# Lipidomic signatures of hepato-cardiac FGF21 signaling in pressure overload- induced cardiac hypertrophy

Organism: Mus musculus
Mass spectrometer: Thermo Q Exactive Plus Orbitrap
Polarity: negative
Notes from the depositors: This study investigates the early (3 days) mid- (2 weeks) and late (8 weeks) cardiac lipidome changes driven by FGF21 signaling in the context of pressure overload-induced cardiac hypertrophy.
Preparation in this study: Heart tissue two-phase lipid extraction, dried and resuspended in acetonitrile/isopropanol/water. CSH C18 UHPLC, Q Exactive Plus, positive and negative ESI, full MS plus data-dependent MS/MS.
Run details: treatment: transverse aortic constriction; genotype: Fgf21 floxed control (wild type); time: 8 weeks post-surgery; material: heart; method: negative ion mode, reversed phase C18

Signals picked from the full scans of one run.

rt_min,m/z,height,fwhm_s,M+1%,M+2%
5.49,212.9972,6.8e4,15,-,-
5.50,762.6005,2.0e5,51,-,-
5.50,894.5491,1.1e5,9,64,-
5.50,413.0257,5.8e4,16,-,-
5.51,974.4917,1.5e5,8,-,-
5.52,975.4905,2.7e5,8,51,28
5.52,766.5400,2.5e5,7,47,-
5.52,940.5379,2.1e5,10,66,-
5.52,816.5327,1.5e5,10,55,48
5.52,746.6063,1.3e5,26,73,-
5.52,447.0274,6.8e4,47,-,-
5.52,381.0195,6.2e4,7,-,-
5.53,342.8554,1.3e5,21,-,-
5.53,773.5254,1.1e5,9,-,-
5.55,836.5236,8.3e4,5,78,-
5.55,331.0026,5.8e4,14,-,-
5.57,796.5141,3.1e5,9,38,-
5.57,843.5513,2.3e5,8,45,-
5.57,885.5504,1.1e5,5,62,-
5.57,866.5347,7.6e4,6,-,-
5.57,152.9956,7.4e4,42,-,-
5.57,308.9979,6.5e4,10,-,-
5.57,495.0283,6.1e4,19,-,-
5.58,720.4982,1.1e5,6,53,-
5.58,226.9942,8.1e4,35,-,-
5.58,583.0396,6.4e4,48,-,-
5.58,809.5179,5.9e4,12,-,-
5.59,212.9101,1.1e5,14,-,-
5.62,808.5139,1.4e5,10,-,-
5.62,832.5509,1.3e5,8,40,-
5.62,183.9161,1.2e5,11,-,-
5.62,200.8503,9.8e4,11,-,-
5.62,207.8777,9.5e4,11,-,-
5.62,359.8461,8.4e4,15,-,-
5.62,304.8660,7.3e4,10,-,-
5.62,222.9994,6.7e4,29,-,-
5.62,212.9971,6.4e4,8,-,-
5.64,336.8561,3.5e5,11,-,-
5.64,180.8584,2.0e5,12,-,-
5.64,333.8565,1.8e5,11,-,-
5.64,332.8559,1.2e5,11,-,-
5.64,161.9123,8.3e4,11,-,-
5.64,179.8590,8.1e4,11,-,-
5.64,227.9065,7.2e4,11,-,-
5.64,276.9234,6.7e4,7,-,-
5.64,209.8490,5.9e4,11,-,-
5.65,201.8581,2.6e5,12,-,-
5.65,862.4335,9.1e4,7,-,-
5.65,910.4397,7.7e4,6,-,-
5.65,207.0042,7.3e4,30,-,-
5.65,257.0049,7.0e4,79,-,-
5.65,247.8237,6.9e4,10,-,-
5.65,267.0062,6.6e4,21,-,-
5.65,194.9876,6.5e4,3,-,-
5.65,210.8479,6.4e4,11,-,-
5.66,248.8256,2.0e5,11,-,-
5.66,338.8579,1.3e5,11,-,-
5.66,911.4381,1.0e5,9,-,-
5.66,204.8781,6.7e4,9,-,-
5.66,205.8769,6.7e4,11,-,-
5.68,244.8228,3.7e5,11,-,-
5.68,242.8232,2.7e5,11,-,-
5.68,245.8242,2.4e5,11,-,-
5.68,330.8575,2.1e5,10,-,-
5.68,334.8554,2.1e5,11,-,-
5.68,787.5402,8.8e4,6,-,-
5.68,206.8499,6.1e4,11,-,-
5.68,176.8581,6.1e4,7,-,-
5.68,281.0054,5.8e4,30,-,-
5.70,240.8249,3.5e5,11,-,-
5.70,822.5300,3.4e5,9,48,-
5.70,243.9057,1.4e5,11,-,-
5.70,926.5927,1.2e5,5,56,-
5.70,228.9051,7.7e4,15,-,-
5.70,171.8842,7.1e4,8,-,-
5.70,226.9086,6.7e4,13,-,-
5.70,321.0179,6.1e4,42,-,-
5.70,259.9009,6.0e4,9,-,-
5.71,244.8969,3.4e5,11,-,-
5.71,245.8945,2.5e5,12,-,-
5.71,258.9007,1.9e5,11,-,-
5.71,861.5889,1.5e5,11,-,-
5.71,178.8577,1.4e5,11,-,-
5.71,198.8635,1.4e5,11,-,-
5.71,217.8775,8.8e4,10,-,-
5.71,202.8563,7.4e4,11,-,-
5.71,274.8959,6.2e4,9,-,-
5.72,198.9034,1.3e5,10,-,-
5.72,335.8567,1.2e5,11,-,-
5.72,216.8531,1.2e5,11,-,-
5.72,177.8588,1.0e5,13,-,-
5.72,773.5346,9.1e4,4,-,-
5.72,240.9111,6.8e4,11,-,-
5.74,847.5348,2.2e5,6,44,-
5.74,845.5985,1.0e5,37,-,-
5.74,937.4535,6.6e4,6,51,-
5.74,212.9971,6.6e4,7,-,-
5.75,820.5504,3.9e5,5,51,-
5.75,156.0653,6.8e4,73,-,-
5.75,245.0040,6.1e4,11,-,-
5.77,866.5926,2.1e5,4,70,-
5.77,533.0423,6.8e4,23,-,-
5.78,902.5926,1.5e5,5,57,-
5.79,263.0148,6.0e4,8,-,-
5.80,999.4912,3.5e5,19,53,-
5.80,481.0127,6.4e4,24,-,-
5.80,399.0264,6.0e4,5,-,-
5.80,573.0369,5.9e4,12,-,-
5.81,236.9298,1.4e5,48,-,-
5.81,234.9290,1.1e5,35,-,-
5.81,233.9302,8.5e4,35,-,-
5.81,235.9303,8.1e4,15,-,-
5.81,397.0309,7.6e4,6,-,-
5.83,198.9408,3.9e5,30,-,-
5.83,729.4712,2.3e5,8,54,-
5.83,998.4911,1.8e5,19,-,-
5.83,709.6468,1.3e5,31,-,-
5.83,255.2327,1.3e5,11,-,-
5.84,687.5459,3.0e5,8,-,-
5.84,200.9391,2.9e5,28,-,-
5.84,206.9415,2.8e5,39,-,-
5.84,687.5334,1.4e5,12,67,-
5.84,778.5394,1.2e5,15,-,-
5.87,243.0771,1.4e5,16,-,-
5.87,726.6452,1.2e5,14,-,-
5.87,289.0115,1.1e5,10,-,-
5.87,235.1082,9.2e4,16,-,-
5.89,220.8767,3.7e5,17,-,-
5.89,160.8848,3.6e5,13,-,-
5.89,216.8787,3.4e5,15,-,-
5.89,157.8839,2.9e5,12,-,-
5.89,694.4816,2.5e5,7,-,-
5.89,224.8795,2.4e5,14,-,-
5.89,733.5027,2.2e5,16,-,-
5.89,918.5476,2.0e5,10,75,-
5.89,791.5230,1.9e5,12,-,-
5.89,178.8871,1.9e5,17,-,-
5.89,172.8884,1.3e5,12,-,-
5.89,353.0245,1.2e5,12,-,-
5.89,355.0202,1.2e5,75,-,-
5.89,248.9730,1.2e5,28,-,-
5.89,176.8864,1.1e5,19,-,-
5.89,469.0293,1.1e5,11,-,-
5.89,327.2331,1.0e5,7,-,-
5.89,563.0333,9.1e4,19,-,-
5.89,511.0395,9.0e4,13,-,-
5.89,206.9877,7.2e4,26,-,-
5.89,209.0923,6.0e4,14,-,-
5.92,712.4927,3.9e5,8,55,-
5.92,159.9742,3.2e5,9,-,-
5.92,842.5288,3.1e5,8,-,-
5.92,163.8864,2.9e5,20,-,-
5.92,797.5341,1.6e5,12,-,-
5.92,180.9722,1.3e5,14,-,-
5.92,174.0759,1.3e5,9,-,-
5.92,351.0088,1.3e5,23,-,-
5.92,258.0075,1.2e5,11,-,-
5.92,197.0021,1.1e5,13,-,-
5.92,291.0073,1.0e5,43,-,-
5.92,341.0040,9.4e4,88,-,-
5.92,154.9728,9.1e4,12,-,-
5.92,415.0214,8.5e4,50,-,-
5.93,945.3931,3.7e5,6,88,-
5.93,473.2827,3.6e5,9,25,-
5.93,150.8882,3.4e5,4,-,-
5.93,161.8882,2.7e5,9,-,-
5.93,164.8878,2.7e5,10,-,-
5.93,326.1879,2.7e5,10,-,-
5.93,762.6007,2.5e5,21,68,-
5.93,800.5238,2.1e5,6,-,-
5.93,218.8771,2.1e5,14,-,-
5.93,158.8892,2.0e5,7,-,-
5.93,312.1722,2.0e5,14,-,-
5.93,175.8875,1.6e5,13,-,-
5.93,166.8899,1.4e5,6,-,-
5.93,180.8583,1.4e5,4,-,-
5.93,250.9945,1.3e5,11,-,-
5.93,742.6316,1.3e5,5,-,-
5.93,163.8882,1.2e5,9,-,-
5.93,233.0037,1.1e5,30,-,-
5.93,300.9914,1.0e5,12,-,-
5.93,305.0229,8.9e4,28,-,-
5.93,212.9971,7.4e4,14,-,-
5.93,194.8772,7.0e4,6,-,-
5.96,162.8871,2.4e5,7,-,-
5.96,732.4978,1.6e5,8,-,-
5.96,200.9970,1.2e5,13,-,-
5.96,323.0135,1.1e5,75,-,-
5.96,349.0128,1.0e5,5,-,-
5.98,716.5034,9.3e4,4,-,-
5.98,234.9290,8.9e4,9,-,-
5.98,209.0033,6.7e4,12,-,-
6.00,308.9978,7.0e4,24,-,-
6.00,395.0153,6.5e4,12,-,-
6.00,477.0179,6.3e4,11,-,-
6.00,834.5665,6.2e4,5,-,-
6.00,232.9294,5.9e4,7,-,-
6.01,241.0101,1.2e5,17,-,-
6.01,233.9302,8.0e4,9,-,-
6.01,403.0215,6.7e4,20,-,-
6.01,365.0246,6.5e4,14,-,-
6.01,573.0372,6.3e4,14,-,-
6.01,253.1192,6.0e4,19,-,-
6.02,192.8894,2.6e5,18,-,-
6.02,383.0155,7.1e4,16,-,-
6.02,800.5454,6.8e4,12,-,-
6.02,307.0021,6.2e4,17,-,-
6.02,423.0079,5.9e4,6,-,-
6.03,822.5668,1.1e5,9,49,-
6.03,186.9977,9.6e4,28,-,-
6.03,874.5608,9.5e4,17,59,-
6.03,720.4981,8.6e4,11,-,-
6.03,368.9995,6.9e4,20,-,-
6.03,369.0360,6.1e4,18,-,-
6.04,259.0008,9.9e4,19,-,-
6.04,192.9885,8.3e4,21,-,-
6.04,341.8576,7.7e4,8,-,-
6.04,180.8893,7.4e4,9,-,-
6.04,866.5476,7.4e4,7,-,-
6.04,529.0305,7.3e4,18,-,-
6.04,397.0309,6.7e4,17,-,-
6.04,340.8597,6.7e4,6,-,-
6.04,615.0458,6.6e4,19,-,-
6.04,894.5700,6.5e4,8,-,-
6.04,238.9319,6.2e4,9,-,-
6.04,401.0427,6.0e4,7,-,-
6.05,172.0967,3.9e5,18,-,-
6.05,342.8554,1.1e5,9,-,-
6.05,229.0088,8.5e4,18,-,-
6.05,212.9970,7.8e4,3,-,-
6.05,257.0049,7.0e4,18,-,-
6.05,595.0224,6.8e4,19,-,-
6.05,451.0391,6.5e4,16,-,-
6.05,533.0423,6.0e4,19,-,-
6.06,1025.5074,1.3e5,7,63,38
6.06,990.5540,1.2e5,7,57,-
6.06,156.0653,6.4e4,14,-,-
6.06,202.9928,6.3e4,18,-,-
6.06,479.0336,6.1e4,17,-,-
6.08,561.0369,7.9e4,19,-,-
6.08,223.0192,6.6e4,12,-,-
6.09,893.5668,8.9e4,7,-,-
6.09,839.5432,8.0e4,8,-,-
6.09,204.9885,7.7e4,95,-,-
6.09,1024.5079,6.7e4,7,-,-
6.09,593.0433,6.7e4,19,-,-
6.10,760.5587,7.6e4,4,-,-
6.10,212.9971,6.3e4,7,-,-
6.12,844.5957,2.2e5,12,-,-
6.12,170.9863,1.2e5,130,-,-
6.12,836.5797,9.4e4,10,-,-
6.12,565.0485,7.9e4,10,-,-
6.12,188.9970,7.4e4,20,-,-
6.12,840.6222,6.7e4,18,-,-
6.12,633.0374,6.0e4,8,-,-
6.13,246.8235,2.6e5,9,-,-
6.13,178.8572,2.2e5,4,-,-
6.13,242.9055,1.8e5,9,-,-
6.13,176.8580,1.1e5,3,-,-
6.13,199.8501,9.8e4,8,-,-
6.13,210.8475,8.8e4,4,-,-
6.13,176.0705,7.3e4,15,-,-
6.13,201.8790,6.5e4,8,-,-
6.13,251.1399,6.5e4,18,-,-
6.13,198.8635,6.2e4,8,-,-
6.15,244.8227,1.9e5,10,-,-
6.15,243.8239,1.8e5,10,-,-
6.15,201.8581,1.5e5,11,-,-
6.15,207.8777,1.4e5,7,-,-
6.15,336.8562,1.3e5,9,-,-
6.15,258.9007,1.1e5,7,-,-
6.15,242.8231,9.5e4,11,-,-
6.15,750.5091,9.4e4,11,-,-
6.15,334.8553,8.9e4,6,-,-
6.15,245.8241,8.7e4,9,-,-
6.15,161.9123,8.6e4,11,-,-
6.15,814.5406,8.1e4,7,68,-
6.15,204.8780,7.0e4,10,-,-
6.15,338.8579,6.7e4,4,-,-
6.15,230.9878,6.6e4,16,-,-
6.15,219.0043,6.4e4,10,-,-
6.15,332.8556,6.3e4,8,-,-
6.16,240.8248,1.8e5,9,-,-
6.16,186.1125,1.4e5,120,-,-
6.16,211.8492,1.2e5,10,-,-
6.16,214.8457,9.1e4,9,-,-
6.16,208.8483,8.7e4,10,-,-
6.16,248.8256,8.3e4,8,-,-
6.16,433.0118,8.3e4,11,-,-
6.16,367.0039,8.3e4,10,-,-
6.17,937.4541,3.9e5,7,60,22
6.17,177.8588,2.8e5,12,-,-
6.17,212.8486,2.4e5,11,-,-
6.17,210.8477,1.8e5,4,-,-
6.17,179.8590,1.6e5,11,-,-
6.17,221.1288,1.2e5,15,-,-
6.17,700.4929,1.1e5,7,-,-
6.17,298.1564,1.1e5,10,-,-
6.17,1010.4106,1.0e5,5,63,104
6.17,283.0011,9.4e4,17,-,-
6.17,179.8559,9.1e4,11,-,-
6.17,1006.4115,8.8e4,3,-,-
6.17,609.0379,8.6e4,12,-,-
6.17,181.8561,8.2e4,9,-,-
6.17,279.1635,7.7e4,12,-,-
6.17,1014.4132,7.5e4,4,-,-
6.17,873.5504,7.3e4,5,-,-
6.17,577.0317,7.1e4,17,-,-
6.17,445.0317,7.0e4,17,-,-
6.17,166.0861,7.0e4,17,-,-
6.17,823.5338,6.9e4,8,-,-
6.17,330.8573,6.8e4,9,-,-
6.17,838.5607,6.7e4,16,-,-
6.17,315.0074,6.6e4,17,-,-
6.17,443.0158,6.5e4,6,-,-
6.17,353.2009,6.4e4,12,-,-
6.17,220.9836,6.3e4,16,-,-
6.17,327.1805,6.0e4,16,-,-
6.19,178.8576,2.8e5,10,-,-
6.19,174.8597,2.7e5,11,-,-
6.19,992.4606,2.4e5,5,62,-
6.19,209.8490,1.7e5,10,-,-
6.19,182.8605,1.7e5,11,-,-
6.19,206.8499,1.5e5,11,-,-
6.19,311.1635,1.3e5,32,-,-
6.19,150.8882,1.1e5,14,-,-
6.19,219.1132,1.1e5,102,-,-
6.19,1009.4106,8.4e4,5,-,-
6.19,245.0040,7.2e4,13,-,-
6.19,659.5142,7.0e4,5,-,-
6.19,334.9971,6.7e4,10,-,-
6.19,231.0045,6.6e4,16,-,-
6.19,253.0102,6.5e4,6,-,-
6.20,759.5190,2.3e5,12,52,-
6.20,725.6417,2.2e5,36,-,-
6.20,176.8582,1.6e5,8,-,-
6.20,182.8555,1.3e5,11,-,-
6.20,279.1714,9.4e4,17,-,-
6.20,212.9969,7.0e4,3,-,-
6.20,252.9938,6.9e4,5,-,-
6.20,792.5463,6.6e4,7,-,-
6.21,810.5666,2.5e5,8,49,-
6.21,895.5447,1.8e5,10,-,-
6.21,856.5114,1.2e5,8,67,-
6.21,214.8507,1.1e5,11,-,-
6.21,859.4440,8.6e4,5,-,-
6.21,509.0440,6.2e4,11,-,-
6.21,515.0150,5.9e4,17,-,-
6.23,317.0067,7.3e4,8,-,-
6.24,746.6146,1.8e5,9,-,-
6.24,210.8478,1.6e5,5,-,-
6.24,880.4435,6.0e4,6,-,-
6.25,789.6954,2.3e5,10,-,-
6.25,180.8548,1.0e5,12,-,-
6.25,559.0409,8.6e4,13,-,-
6.25,541.0504,8.2e4,10,-,-
6.25,551.0331,7.6e4,7,-,-
6.25,523.0229,7.4e4,6,-,-
6.25,567.0280,6.3e4,3,-,-
6.27,790.7015,3.7e5,11,80,-
6.27,911.4372,3.1e5,14,68,-
6.27,591.0476,9.6e4,12,-,-
6.27,405.0176,8.2e4,20,-,-
6.27,170.9897,7.9e4,6,-,-
6.27,519.0270,6.9e4,18,-,-
6.27,643.0405,6.3e4,20,-,-
6.27,195.0064,6.2e4,14,-,-
6.28,780.5180,2.8e5,7,62,-
6.28,212.9972,7.1e4,3,-,-
6.28,481.0130,6.3e4,4,-,-
6.29,975.4903,1.3e5,13,-,-
6.32,284.9995,1.1e5,12,-,-
6.35,843.5513,1.7e5,11,-,-
6.35,816.5324,1.6e5,11,-,-
6.35,311.1639,1.5e5,11,-,-
6.36,860.4393,2.7e5,9,72,-
6.36,299.0152,1.8e5,6,-,-
6.36,262.9948,8.4e4,11,-,-
6.37,878.4287,3.4e5,12,60,-
6.37,190.8871,3.1e5,6,-,-
6.37,767.5436,1.8e5,5,64,-
6.37,761.8180,1.3e5,6,-,-
6.37,327.2329,1.3e5,9,-,-
6.38,255.2325,1.9e5,9,-,-
6.38,830.4958,1.8e5,10,-,-
6.38,746.6138,1.7e5,14,-,-
6.38,269.2119,1.3e5,9,-,-
6.38,399.0106,1.1e5,6,-,-
6.38,212.9971,1.1e5,6,-,-
6.38,235.0028,1.0e5,18,-,-
6.38,417.0003,7.2e4,6,-,-
6.40,806.5348,3.1e5,10,42,-
6.40,910.4386,1.7e5,13,-,-
6.40,709.6465,1.6e5,14,-,-
6.41,209.8488,1.6e5,11,-,-
6.41,778.5517,8.9e4,5,-,-
6.43,792.5555,2.0e5,9,-,-
6.43,218.9877,1.2e5,14,-,-
6.43,197.0020,9.2e4,11,-,-
6.43,842.5468,8.8e4,5,-,-
